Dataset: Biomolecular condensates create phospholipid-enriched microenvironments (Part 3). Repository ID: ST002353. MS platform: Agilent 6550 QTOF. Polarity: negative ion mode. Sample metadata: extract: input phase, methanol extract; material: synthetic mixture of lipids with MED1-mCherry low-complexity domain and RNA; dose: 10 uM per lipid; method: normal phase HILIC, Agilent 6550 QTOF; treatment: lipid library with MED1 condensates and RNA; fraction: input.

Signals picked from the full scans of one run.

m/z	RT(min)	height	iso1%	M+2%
115.040	25.91	1.1e4	-	-
231.139	25.91	1.0e4	-	-
267.086	25.91	9.8e3	-	-
388.979	25.91	9.1e3	-	-
295.181	25.91	8.9e3	-	-
345.151	25.91	8.9e3	-	-
345.054	25.91	8.6e3	-	-
212.137	25.91	7.8e3	-	-
368.997	25.91	7.7e3	-	-
697.041	25.91	7.4e3	-	-
267.122	25.91	7.1e3	-	-
299.150	25.91	6.6e3	-	-
304.115	25.91	6.5e3	-	-
687.115	25.91	6.1e3	-	-
981.017	25.91	4.0e3	-	-
429.211	25.93	1.9e4	-	-
659.085	25.93	1.7e4	-	-
673.100	25.93	1.5e4	-	-
416.199	25.93	1.2e4	-	-
297.170	25.93	1.1e4	-	-
151.076	25.93	1.1e4	-	-
132.036	25.93	1.1e4	-	-
649.159	25.93	8.4e3	-	-
115.004	25.93	8.4e3	-	-
398.202	25.93	8.2e3	-	-
179.015	25.93	8.1e3	-	-
118.035	25.93	6.7e3	-	-
243.152	25.93	6.7e3	-	-
183.066	25.93	5.5e3	-	-
635.144	25.95	2.7e4	29	-
351.021	25.95	2.1e4	-	-
120.035	25.95	1.4e4	-	-
383.206	25.95	1.2e4	-	-
147.030	25.95	9.5e3	-	-
202.999	25.95	8.7e3	-	-
173.081	25.95	7.8e3	-	-
951.175	25.95	7.4e3	-	-
228.205	25.95	5.1e3	-	-
192.032	25.96	2.7e4	-	-
657.126	25.96	1.9e4	-	-
351.046	25.96	1.2e4	-	-
215.041	25.96	1.0e4	-	-
100.012	25.96	8.7e3	-	-
973.159	25.96	7.6e3	-	-
285.077	25.96	7.0e3	-	-
987.174	25.96	6.9e3	-	-
101.024	25.96	6.2e3	-	-
351.122	25.96	5.9e3	-	-
643.111	25.98	2.3e4	-	-
309.034	25.98	1.0e4	-	-
622.132	25.98	1.0e4	-	-
208.032	25.98	9.2e3	-	-
358.997	25.98	8.0e3	-	-
205.020	25.98	7.9e3	-	-
131.944	25.98	7.3e3	-	-
679.108	25.98	6.5e3	-	-
971.199	26.00	9.6e3	-	-
333.037	26.00	7.3e3	-	-
139.998	26.00	7.1e3	-	-
347.168	26.01	1.1e4	-	-
259.111	26.01	6.6e3	-	-
408.992	26.01	6.5e3	-	-
236.038	26.03	1.7e4	-	-
145.014	26.03	9.6e3	-	-
259.079	26.03	9.2e3	-	-
428.214	26.03	7.3e3	-	-
935.201	26.04	1.9e4	-	-
303.055	26.04	1.5e4	-	-
158.940	26.04	9.9e3	-	-
289.031	26.04	9.1e3	-	-
222.017	26.04	8.8e3	-	-
249.036	26.04	8.7e3	-	-
227.163	26.04	7.1e3	-	-
949.217	26.04	7.0e3	-	-
391.173	26.04	6.2e3	-	-
281.040	26.06	8.6e3	-	-
281.158	26.06	6.7e3	-	-
367.007	26.06	6.7e3	-	-
958.185	26.06	5.8e3	-	-
145.049	26.08	1.6e4	-	-
350.052	26.08	1.6e4	-	-
387.018	26.08	6.2e3	-	-
444.109	26.09	6.4e3	-	-
367.176	26.11	7.6e3	-	-
239.201	26.11	7.2e3	-	-
323.004	26.11	5.7e3	-	-
339.017	26.14	9.2e3	-	-
213.149	26.14	7.5e3	-	-
957.183	26.16	1.4e4	-	-
87.008	26.16	8.9e3	-	-
161.936	26.16	8.1e3	-	-
230.988	26.18	8.9e3	-	-
387.083	26.18	6.3e3	-	-
249.034	26.19	9.1e3	-	-
196.026	26.19	8.4e3	-	-
269.000	26.19	6.2e3	-	-
308.194	26.21	1.0e4	-	-
254.996	26.21	7.2e3	-	-
936.204	26.23	7.5e3	-	-
326.991	26.24	1.3e4	-	-
